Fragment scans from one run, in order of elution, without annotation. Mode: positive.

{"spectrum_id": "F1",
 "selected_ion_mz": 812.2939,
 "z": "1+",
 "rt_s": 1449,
 "x": [86.076,107.079,146.990,184.143,185.005,186.045,186.934,629.580,668.312,753.478],
 "abundance": [13,3,18,100,15,13,2,24,2,36]}

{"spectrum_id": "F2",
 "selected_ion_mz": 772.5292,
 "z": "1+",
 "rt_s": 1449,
 "x": [83.062,86.109,97.116,184.071,185.020,186.033,221.053,239.103,268.279,294.240,385.263,490.135,533.993,648.561,728.280],
 "abundance": [2,5,2,100,24,9,2,2,8,2,3,12,4,3,3]}

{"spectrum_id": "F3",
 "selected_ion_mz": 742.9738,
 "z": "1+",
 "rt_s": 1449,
 "x": [95.116,184.039,184.974,186.071,225.239,268.026,272.266,411.657,426.075,440.781,453.801,468.888,495.821,510.808,511.160,512.029,524.930,538.022,553.784,570.533,571.096,619.881],
 "abundance": [4,100,6,3,5,3,3,9,5,3,6,5,9,8,4,3,3,23,3,86,4,22]}

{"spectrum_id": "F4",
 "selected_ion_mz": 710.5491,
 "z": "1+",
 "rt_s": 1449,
 "x": [86.112,184.094,185.066,186.078,187.025,188.074,216.172,236.170,252.249,264.259,282.263,284.214,518.471,530.541,532.673,548.540],
 "abundance": [5,100,60,62,12,4,3,4,8,70,5,3,3,6,5,4]}

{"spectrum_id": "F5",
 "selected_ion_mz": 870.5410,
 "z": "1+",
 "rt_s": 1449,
 "x": [86.091,96.976,162.911,184.051,185.070,225.206,264.211,266.768,271.787,314.173,414.110,495.248,535.794,563.966,649.541,675.024,687.314,687.679,697.649,783.174,811.503,823.430],
 "abundance": [52,3,34,58,7,4,20,4,3,5,4,3,3,3,12,3,27,32,5,3,100,4]}

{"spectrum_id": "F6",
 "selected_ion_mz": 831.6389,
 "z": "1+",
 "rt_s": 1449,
 "x": [71.089,86.071,87.016,146.924,184.095,185.045,571.539,625.447,626.573,647.572,648.591,649.354,771.595,772.645],
 "abundance": [2,15,2,21,100,6,8,3,14,13,76,2,4,29]}

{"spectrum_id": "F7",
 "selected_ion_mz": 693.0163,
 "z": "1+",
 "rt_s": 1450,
 "x": [184.016,382.895,383.711,384.307,439.703,466.815,479.879,481.843,508.778,509.109,509.427,509.889,514.054,523.610,523.960,524.386,550.816,551.132,551.852,583.050,632.999,633.411],
 "abundance": [29,37,28,26,51,73,17,37,59,54,29,19,17,30,48,35,74,100,18,44,56,20]}

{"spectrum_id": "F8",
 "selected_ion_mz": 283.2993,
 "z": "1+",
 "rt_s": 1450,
 "x": [54.961,56.981,69.034,88.047,142.053],
 "abundance": [10,3,2,37,100]}

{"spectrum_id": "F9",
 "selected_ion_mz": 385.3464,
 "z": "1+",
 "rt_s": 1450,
 "x": [73.042,83.000,91.006,99.043,102.115,109.136,111.072,123.081,149.003,166.948,202.052,221.124,224.951,227.025,229.015,239.010,281.070,294.890,295.229,299.110,313.017,367.288],
 "abundance": [19,2,13,11,2,3,3,3,20,19,2,43,100,18,2,49,5,7,11,22,3,3]}

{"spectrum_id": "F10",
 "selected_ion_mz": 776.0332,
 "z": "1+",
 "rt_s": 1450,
 "x": [74.018,147.019,184.106,184.973,386.981,402.802,471.829,513.003,513.908,514.271,517.868,545.893,582.003,595.034,596.508,609.178,640.917,645.634,712.280,719.155,720.589,769.521],
 "abundance": [5,21,100,14,8,6,10,6,14,5,8,7,24,7,18,5,5,10,6,13,10,7]}

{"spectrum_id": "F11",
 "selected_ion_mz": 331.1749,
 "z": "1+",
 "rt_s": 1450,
 "x": [54.957,56.985,68.989,71.028,80.899,83.071,90.975,97.053,98.927,101.086,111.029,123.108,148.958,164.933,176.914,228.985,257.316,271.148,274.753,275.114,285.232,313.236],
 "abundance": [5,14,5,9,5,5,9,4,100,6,5,7,6,7,7,6,5,11,4,6,7,10]}

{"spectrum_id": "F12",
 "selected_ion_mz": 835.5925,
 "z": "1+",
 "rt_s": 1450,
 "x": [125.003,184.028,185.012,186.034,187.078,835.594],
 "abundance": [3,100,33,19,2,5]}

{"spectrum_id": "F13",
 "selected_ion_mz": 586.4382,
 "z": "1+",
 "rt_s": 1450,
 "x": [418.319,419.349,474.337,475.382,530.474,531.458],
 "abundance": [5,11,28,100,8,71]}

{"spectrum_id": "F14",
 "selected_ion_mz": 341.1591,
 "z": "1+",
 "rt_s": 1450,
 "x": [54.989,57.025,67.070,68.981,71.032,72.980,75.002,81.040,85.101,91.040,95.125,99.025,109.084,111.035,123.045,137.130,175.189,257.139,285.207,305.200,323.061,324.970],
 "abundance": [15,13,3,3,8,100,3,10,7,95,7,91,4,3,3,3,3,3,10,3,4,42]}

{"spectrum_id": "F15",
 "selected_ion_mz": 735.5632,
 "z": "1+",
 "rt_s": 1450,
 "x": [86.119,184.061,185.074,186.061,187.069],
 "abundance": [4,100,33,22,3]}

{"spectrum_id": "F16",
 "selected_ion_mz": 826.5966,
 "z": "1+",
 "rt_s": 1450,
 "x": [86.104,146.964,184.104,185.083,306.012,513.312,623.558,645.587,769.545],
 "abundance": [10,17,19,5,4,2,12,100,31]}

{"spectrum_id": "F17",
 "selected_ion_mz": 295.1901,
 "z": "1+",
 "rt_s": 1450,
 "x": [56.974,72.955,91.065,221.141,225.033,227.011,229.029],
 "abundance": [6,21,21,3,100,16,2]}

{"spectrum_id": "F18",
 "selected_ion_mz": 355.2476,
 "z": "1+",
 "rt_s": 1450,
 "x": [57.049,66.990,70.930,73.027,75.026,81.067,82.968,85.020,90.989,109.035,147.060,148.976,161.165,165.040,231.088,249.181,267.120,268.926,277.183,284.926,303.056,337.080],
 "abundance": [16,5,4,56,3,5,3,4,56,4,3,4,2,3,3,11,9,16,4,100,3,2]}

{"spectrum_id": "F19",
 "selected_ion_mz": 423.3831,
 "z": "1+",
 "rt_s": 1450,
 "x": [54.908,56.984,68.965,71.011,81.062,83.050,85.105,95.120,101.039,107.091,109.127,111.038,113.075,128.963,135.090,147.113,171.031,173.184,176.998,367.245,367.823,405.279],
 "abundance": [12,19,6,13,5,21,8,11,74,4,8,100,5,38,4,5,4,3,4,7,4,8]}

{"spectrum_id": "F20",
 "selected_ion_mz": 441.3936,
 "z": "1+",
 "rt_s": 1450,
 "x": [57.017,58.937,71.072,83.049,95.084,99.048,101.086,102.044,111.099,112.083,117.109,123.082,129.079,130.095,146.884,159.031,174.971,216.043,228.002,353.073,382.338,389.109],
 "abundance": [8,10,8,12,16,33,64,16,100,28,8,14,79,11,13,12,7,10,6,13,11,7]}

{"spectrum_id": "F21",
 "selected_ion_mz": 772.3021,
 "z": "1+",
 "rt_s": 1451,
 "x": [69.007,83.075,86.079,97.104,124.959,184.014,185.028,186.013,225.025,239.047,268.313,294.336,298.978,385.237,490.031,534.055,648.563,728.375],
 "abundance": [3,4,5,4,2,100,27,9,3,2,12,3,2,2,17,7,3,3]}

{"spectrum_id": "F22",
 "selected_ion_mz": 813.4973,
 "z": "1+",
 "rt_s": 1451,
 "x": [87.117,95.084,124.989,146.926,184.074,184.996,186.032,523.485,523.944,545.413,545.877,630.504,669.563,672.383,728.601,729.287,753.989,754.470,795.424],
 "abundance": [2,5,3,37,100,9,4,25,4,44,4,21,57,2,83,4,3,21,3]}

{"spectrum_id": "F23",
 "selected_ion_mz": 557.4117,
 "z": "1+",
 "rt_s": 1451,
 "x": [88.982,109.077,119.055,133.053,164.957,187.022,283.181,315.337,333.105,342.956,347.296,357.868,370.237,388.941,389.388,393.380,399.143,403.454,445.299,485.288,501.272,539.576],
 "abundance": [3,9,4,4,4,4,3,5,6,4,4,3,3,3,4,3,3,4,100,3,86,14]}

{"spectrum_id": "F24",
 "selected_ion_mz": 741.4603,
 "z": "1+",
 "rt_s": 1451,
 "x": [86.027,184.099,185.101,556.261,569.583,600.622,612.257],
 "abundance": [4,100,13,4,7,27,2]}

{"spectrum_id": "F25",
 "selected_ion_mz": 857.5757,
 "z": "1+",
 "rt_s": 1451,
 "x": [86.065,87.069,147.018,147.957,184.051,185.139,283.058,348.982,514.175,650.602,651.506,652.578,672.531,673.125,673.565,674.518,675.038,797.604,798.601,798.966],
 "abundance": [14,3,24,3,40,5,3,2,2,4,3,10,11,4,28,100,7,9,29,2]}

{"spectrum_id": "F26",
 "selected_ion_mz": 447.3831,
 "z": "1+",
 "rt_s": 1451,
 "x": [56.932,71.086,73.070,83.067,85.071,99.079,134.951,148.970,150.861,165.020,167.047,177.003,181.106,193.010,199.006,211.044,223.037,225.026,343.019,358.958,360.984,429.359],
 "abundance": [18,18,9,5,20,12,8,100,5,21,15,6,8,6,10,9,5,6,7,9,43,18]}

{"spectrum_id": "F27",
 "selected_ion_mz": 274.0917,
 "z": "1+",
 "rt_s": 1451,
 "x": [56.937,88.022,95.066,97.023,97.988,104.982,106.077,110.136,121.100,122.157,128.157,136.142,145.137,150.059,152.892,164.060,178.150,186.095,199.957,201.982,245.294,256.153],
 "abundance": [24,24,26,26,21,29,36,50,61,33,30,20,22,43,24,28,40,42,23,21,20,100]}

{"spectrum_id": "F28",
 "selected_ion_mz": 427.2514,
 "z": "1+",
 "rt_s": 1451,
 "x": [57.017,71.068,81.106,121.137,149.069,157.124,167.115,185.139,203.128,203.834],
 "abundance": [10,15,3,11,3,2,2,26,100,3]}

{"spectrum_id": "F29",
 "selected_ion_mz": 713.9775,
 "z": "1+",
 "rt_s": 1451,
 "x": [184.035,354.858,382.764,383.127,397.027,397.745,424.992,439.825,466.564,466.994,470.531,481.958,508.972,512.926,513.622,540.882,561.937,573.548,576.540,576.899,590.519,604.008],
 "abundance": [18,27,86,20,13,36,55,19,20,66,11,43,100,51,14,40,12,19,11,59,11,23]}

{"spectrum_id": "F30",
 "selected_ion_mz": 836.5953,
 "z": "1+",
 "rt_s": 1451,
 "x": [86.055,87.102,124.984,184.121,185.086,186.055,187.064],
 "abundance": [6,2,2,100,34,26,4]}

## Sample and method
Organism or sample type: Homo sapiens
Instrument: Orbitrap Eclipse
Material: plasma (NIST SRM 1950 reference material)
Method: MS/MS in quadrupole linear ion trap
Dataset: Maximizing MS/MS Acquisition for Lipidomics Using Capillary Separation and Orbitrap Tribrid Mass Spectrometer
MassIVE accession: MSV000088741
